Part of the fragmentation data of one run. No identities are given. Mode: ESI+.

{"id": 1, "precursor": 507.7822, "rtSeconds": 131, "peakList": [[491.2317, 18], [474.2115, 41], [473.2245, 17], [446.2156, 11], [363.1785, 31], [346.1562, 21], [345.1685, 19], [328.1797, 12], [314.1715, 60], [266.1264, 33], [246.1205, 16], [237.1156, 10], [235.1194, 16], [218.1198, 10], [217.1172, 100], [209.0935, 10], [208.1097, 15], [191.0810, 23], [181.0965, 10], [180.1122, 9], [155.0944, 14], [110.0736, 22]]}

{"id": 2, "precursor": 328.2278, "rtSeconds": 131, "peakList": [[321.1873, 7], [299.0997, 6], [294.1815, 9], [278.8513, 5], [230.1608, 27], [229.1561, 100], [224.1166, 6], [223.1299, 7], [215.1362, 28], [213.1220, 14], [211.1510, 7], [208.1051, 15], [198.1206, 10], [190.0339, 7], [184.1513, 8], [184.0713, 5], [183.1488, 13], [169.1304, 6], [158.0952, 8], [116.0774, 6], [86.0957, 7], [70.0681, 13]]}

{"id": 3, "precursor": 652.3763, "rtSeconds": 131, "peakList": [[635.3567, 5], [634.3643, 16], [436.2519, 7], [427.2489, 7], [356.1313, 4], [339.2025, 26], [323.1830, 5], [322.1753, 23], [321.1937, 8], [315.1749, 30], [314.1716, 100], [276.1755, 7], [271.0724, 4], [226.1177, 5], [217.1221, 31], [213.1191, 5], [211.1461, 9], [209.0997, 6], [208.1090, 26], [198.1288, 5], [195.1109, 8], [181.1053, 10]]}

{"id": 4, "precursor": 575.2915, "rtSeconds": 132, "peakList": [[468.2765, 10], [455.7271, 10], [430.2094, 13], [429.2166, 15], [428.2151, 100], [411.1967, 10], [331.1630, 58], [314.1442, 17], [245.1260, 41], [244.1339, 12], [237.1248, 10], [234.1075, 17], [227.1142, 15], [226.1241, 33], [217.1321, 74], [216.1048, 12], [198.1180, 16], [195.1198, 11], [156.0820, 11], [129.0642, 16], [120.0785, 14], [106.0515, 10]]}

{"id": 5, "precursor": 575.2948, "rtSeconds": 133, "peakList": [[575.2991, 15], [447.2595, 29], [429.2161, 35], [428.2138, 66], [405.7168, 11], [341.1748, 14], [331.1616, 62], [323.1679, 19], [246.1304, 19], [245.1319, 42], [244.1315, 13], [241.1360, 11], [234.1094, 20], [229.1468, 12], [226.1151, 46], [221.1584, 13], [218.1355, 15], [217.1294, 100], [216.0928, 19], [187.0725, 15], [126.0549, 15], [120.0815, 30]]}

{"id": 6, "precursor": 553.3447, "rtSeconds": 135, "peakList": [[310.2126, 4], [292.2010, 2], [245.1316, 11], [244.1308, 100], [227.1030, 5], [212.1480, 2], [211.1453, 19], [197.1282, 4], [183.1495, 11], [169.1328, 3], [147.0776, 14], [130.0515, 3]]}

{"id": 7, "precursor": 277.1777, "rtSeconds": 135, "peakList": [[264.2049, 20], [244.1311, 24], [227.1008, 39], [214.0782, 9], [211.1446, 68], [197.1238, 9], [194.1263, 20], [184.1495, 18], [183.1469, 100], [181.1297, 13], [170.1369, 14], [169.1318, 74], [163.0702, 9], [147.0748, 31], [137.0740, 11], [130.0502, 26], [101.0703, 16], [98.0621, 14], [86.0987, 18], [84.0435, 16], [72.0817, 9], [70.0655, 70]]}

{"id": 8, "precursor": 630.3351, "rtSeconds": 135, "peakList": [[620.4387, 3], [501.2792, 3], [456.2622, 3], [415.2252, 3], [391.1928, 6], [388.2125, 3], [387.1989, 7], [369.1938, 11], [359.2097, 3], [295.1584, 3], [245.1292, 14], [244.1284, 100], [240.1300, 10], [229.1367, 3], [227.1044, 12], [226.1152, 5], [222.1273, 4], [217.1213, 4], [147.0764, 9], [130.0506, 3], [129.1012, 3], [120.0819, 5]]}

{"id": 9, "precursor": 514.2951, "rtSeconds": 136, "peakList": [[416.2179, 24], [415.2170, 100], [397.2049, 10], [383.1884, 12], [369.2128, 8], [355.1950, 14], [318.1655, 7], [302.1375, 13], [285.1242, 12], [284.1227, 64], [261.1467, 11], [256.1327, 15], [254.1494, 10], [244.1329, 8], [243.1357, 19], [229.1507, 7], [197.1282, 12], [187.0693, 12], [169.1349, 21], [155.0814, 31], [132.1023, 11], [127.0863, 11]]}

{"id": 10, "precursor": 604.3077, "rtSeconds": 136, "peakList": [[490.2368, 15], [489.2323, 39], [461.2427, 18], [441.2342, 27], [360.1940, 40], [344.1830, 12], [342.1793, 16], [327.1758, 12], [326.1711, 65], [262.1271, 15], [261.1232, 73], [245.1190, 30], [244.1281, 21], [234.1336, 15], [233.1291, 57], [229.1199, 21], [227.1017, 100], [197.1305, 60], [169.1337, 50], [136.0763, 14], [116.0728, 12], [70.0660, 15]]}

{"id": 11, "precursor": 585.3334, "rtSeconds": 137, "peakList": [[585.3250, 18], [473.2470, 13], [472.2392, 53], [468.2435, 16], [375.1814, 25], [357.1745, 16], [355.1625, 33], [340.1506, 14], [339.2009, 26], [327.1566, 24], [321.1946, 15], [241.0868, 15], [240.0948, 16], [227.1133, 16], [226.1207, 100], [213.0903, 13], [211.1425, 27], [209.0905, 12], [198.1229, 39], [183.1489, 42], [118.0914, 11], [115.0913, 12]]}

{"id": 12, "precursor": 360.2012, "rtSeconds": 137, "peakList": [[344.1211, 5], [296.0866, 5], [294.1762, 4], [263.1366, 5], [257.0797, 5], [247.1135, 7], [230.1599, 23], [229.1547, 100], [217.1340, 10], [212.1371, 5], [211.1374, 7], [193.0241, 4], [181.0912, 6], [167.1224, 5], [154.0975, 5], [121.9879, 4], [120.0814, 19], [104.0519, 8], [99.0557, 4], [98.0623, 9], [86.0965, 4], [70.0677, 17]]}

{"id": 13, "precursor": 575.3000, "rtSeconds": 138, "peakList": [[530.2891, 7], [470.2377, 8], [442.2452, 7], [430.2062, 7], [429.2225, 13], [428.2138, 100], [331.1575, 32], [323.1725, 17], [314.1337, 18], [305.1118, 9], [261.1186, 9], [246.1287, 9], [245.1299, 76], [234.1112, 16], [230.1140, 8], [226.1181, 16], [218.1447, 7], [217.1336, 62], [216.0964, 15], [198.1261, 10], [195.1146, 7], [120.0805, 21]]}

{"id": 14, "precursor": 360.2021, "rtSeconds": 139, "peakList": [[312.1865, 4], [263.1416, 7], [247.1128, 4], [230.1578, 8], [229.1546, 100], [213.1244, 2], [201.1057, 3], [183.1531, 3], [181.0921, 7], [163.0869, 2], [155.1121, 3], [153.0944, 2], [120.0808, 5], [104.0563, 12], [98.0624, 3], [86.0960, 3], [70.0659, 13]]}

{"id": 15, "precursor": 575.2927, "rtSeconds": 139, "peakList": [[429.2138, 6], [428.2122, 100], [410.2077, 8], [341.1790, 7], [332.1667, 8], [331.1603, 54], [323.1682, 7], [314.1360, 16], [246.1317, 8], [245.1283, 71], [244.1239, 11], [234.1102, 11], [230.1133, 12], [227.1230, 13], [226.1227, 23], [218.1365, 11], [217.1312, 83], [216.0990, 16], [195.1112, 11], [120.0813, 42], [98.0624, 7], [70.0686, 8]]}

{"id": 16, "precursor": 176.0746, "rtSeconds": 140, "peakList": [[162.0466, 3], [161.0502, 4], [160.0703, 6], [159.0686, 100], [158.0605, 7], [154.0406, 4], [145.0484, 3], [144.0425, 5], [140.0563, 4], [134.0606, 5], [130.0652, 40], [120.0454, 10], [118.0638, 4], [117.0617, 3], [116.0504, 3], [106.9988, 3], [106.0647, 3], [96.9986, 4], [92.0557, 3], [91.0539, 4]]}

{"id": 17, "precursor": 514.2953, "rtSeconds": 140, "peakList": [[415.2180, 87], [384.1476, 13], [322.1251, 14], [302.1412, 39], [298.1195, 14], [284.1238, 100], [256.1307, 24], [254.1539, 24], [243.1255, 13], [241.1168, 16], [236.1346, 22], [233.1296, 23], [230.1578, 22], [229.1554, 83], [228.9614, 12], [227.1201, 24], [197.1333, 27], [187.0754, 14], [155.0845, 23], [127.0878, 13], [99.0621, 12], [86.0953, 20]]}

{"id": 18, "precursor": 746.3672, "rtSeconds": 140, "peakList": [[746.3566, 31], [684.3837, 9], [683.3530, 10], [682.3510, 29], [488.2827, 15], [475.2033, 16], [391.2259, 12], [361.1894, 8], [266.1314, 11], [259.0738, 23], [245.1290, 19], [244.1682, 100], [226.1590, 9], [218.1360, 17], [217.1332, 44], [195.0754, 9], [179.0558, 8], [167.0819, 13], [157.0950, 8], [147.1010, 8], [129.1004, 9], [71.0709, 8]]}

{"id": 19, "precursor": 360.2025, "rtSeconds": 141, "peakList": [[312.1845, 3], [230.1577, 11], [229.1559, 100], [201.1087, 4], [183.1517, 4], [181.1004, 4], [120.0829, 3], [104.0524, 10], [70.0669, 10]]}

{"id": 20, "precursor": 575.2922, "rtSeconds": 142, "peakList": [[575.2964, 47], [558.2508, 24], [486.2773, 24], [462.2318, 15], [461.2276, 20], [429.2135, 41], [428.2134, 100], [391.6926, 14], [332.1718, 18], [331.1594, 63], [314.1403, 31], [245.1257, 40], [235.1171, 14], [234.1017, 20], [230.1136, 29], [226.1193, 42], [218.1364, 17], [217.1316, 72], [211.1419, 18], [198.1320, 18], [195.1111, 27], [70.0611, 17]]}

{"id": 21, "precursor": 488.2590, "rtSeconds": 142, "peakList": [[398.1781, 7], [342.1859, 26], [341.1801, 88], [324.1647, 6], [279.1329, 7], [263.1452, 8], [261.1225, 22], [246.1272, 7], [245.1253, 51], [244.1319, 100], [233.1275, 13], [227.1001, 6], [218.1390, 8], [217.1324, 75], [212.1526, 7], [211.1447, 12], [183.1504, 10], [166.0852, 7], [147.0763, 19], [126.0613, 9], [120.0833, 40], [70.0667, 19]]}

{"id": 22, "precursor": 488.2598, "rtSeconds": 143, "peakList": [[374.2029, 28], [342.1851, 15], [341.1809, 96], [326.0605, 14], [289.1195, 11], [279.1350, 19], [273.1224, 11], [261.1244, 33], [246.1364, 12], [245.1255, 35], [244.1285, 79], [243.0503, 12], [233.1217, 23], [227.1056, 15], [217.1356, 100], [201.1368, 16], [195.1196, 20], [183.1449, 23], [147.0822, 21], [126.0517, 11], [120.0852, 18], [110.0876, 11]]}

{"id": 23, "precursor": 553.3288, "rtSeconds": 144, "peakList": [[518.2174, 11], [343.1949, 15], [329.1755, 19], [327.1929, 8], [326.1893, 7], [325.1904, 19], [309.1485, 17], [279.1731, 7], [245.1303, 25], [244.1305, 71], [235.1200, 7], [231.1185, 9], [230.1145, 54], [229.1550, 100], [212.1106, 34], [211.1455, 35], [199.1763, 10], [195.0751, 9], [183.1519, 15], [166.0876, 11], [147.0766, 10], [86.0935, 7]]}

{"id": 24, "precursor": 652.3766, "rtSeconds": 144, "peakList": [[635.3616, 9], [634.3554, 14], [427.2712, 12], [419.2258, 8], [339.2054, 31], [338.1609, 7], [323.1436, 10], [322.1751, 15], [316.1692, 10], [315.1779, 26], [314.1730, 100], [296.1633, 12], [276.1766, 7], [244.1257, 11], [242.0774, 7], [226.1160, 24], [217.1227, 22], [207.1031, 13], [184.1230, 7], [183.1508, 7], [134.0940, 7], [86.0954, 13]]}

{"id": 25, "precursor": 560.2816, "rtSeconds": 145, "peakList": [[560.2734, 5], [413.2070, 3], [392.1771, 11], [363.1779, 2], [317.1681, 4], [316.1651, 11], [298.1489, 6], [270.1597, 3], [247.1049, 3], [246.1169, 16], [245.1153, 100], [234.0719, 2], [229.1583, 7], [227.1003, 4], [217.1298, 8], [215.1486, 3], [170.0976, 2], [169.0969, 32], [141.1019, 15], [121.0883, 3], [120.0821, 9], [70.0702, 7]]}

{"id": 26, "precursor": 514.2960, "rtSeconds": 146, "peakList": [[420.0146, 3], [419.1921, 3], [415.2259, 4], [414.1957, 3], [355.1930, 3], [340.6531, 3], [284.1206, 5], [270.1387, 5], [258.1480, 4], [243.1395, 4], [230.1591, 20], [229.1563, 100], [215.1407, 3], [199.1017, 3], [192.1394, 3], [187.0728, 12], [185.0842, 3], [159.0770, 10], [155.0829, 5], [125.0764, 3], [120.0875, 3], [72.0790, 3]]}

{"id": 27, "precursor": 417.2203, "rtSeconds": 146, "peakList": [[382.2002, 9], [340.1239, 9], [306.0954, 10], [287.1501, 10], [264.1484, 11], [244.1595, 12], [236.1145, 12], [228.1033, 8], [217.1342, 25], [210.0921, 9], [206.1329, 8], [203.1059, 9], [199.1826, 12], [195.1106, 9], [156.0860, 14], [155.0806, 100], [136.0792, 9], [127.0901, 42], [120.0805, 9], [114.0604, 9], [71.0707, 8], [70.0664, 8]]}

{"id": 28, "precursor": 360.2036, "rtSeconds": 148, "peakList": [[306.1401, 10], [305.1261, 8], [304.6698, 7], [286.1789, 8], [260.1396, 7], [251.1356, 8], [247.1214, 6], [246.1404, 8], [244.0803, 6], [234.1110, 6], [229.1536, 100], [217.1356, 19], [212.0965, 8], [201.1126, 11], [196.0555, 6], [183.1469, 13], [174.0670, 6], [169.1258, 6], [120.0790, 14], [110.0195, 8], [86.0935, 6], [70.0666, 16]]}

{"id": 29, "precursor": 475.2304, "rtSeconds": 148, "peakList": [[281.1120, 3], [274.1028, 4], [271.1455, 3], [269.1027, 4], [230.1577, 24], [229.1550, 100], [220.0793, 8], [219.0785, 19], [211.1467, 3], [202.0536, 5], [184.1056, 3], [183.1570, 8], [171.0779, 25], [159.0647, 4], [153.1414, 3], [153.0646, 4], [139.0546, 3], [127.0660, 3], [111.0581, 3], [104.0523, 8], [88.0382, 3], [70.0677, 10]]}

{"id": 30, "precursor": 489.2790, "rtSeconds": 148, "peakList": [[402.1555, 7], [377.1855, 7], [376.1915, 11], [374.2066, 9], [280.1396, 9], [279.1358, 34], [263.1343, 32], [262.1288, 11], [261.1233, 81], [245.1254, 9], [234.1324, 8], [233.1288, 100], [212.1445, 8], [211.1438, 86], [184.1536, 11], [183.1505, 52], [167.1517, 8], [137.0774, 9], [136.0776, 44], [120.0768, 9], [116.0748, 24], [86.0983, 14]]}

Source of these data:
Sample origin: Pseudomonas aeruginosa
Instrument: microTOF LC
Extract: ethyl acetate/methanol
Strain: PA14
Genotype: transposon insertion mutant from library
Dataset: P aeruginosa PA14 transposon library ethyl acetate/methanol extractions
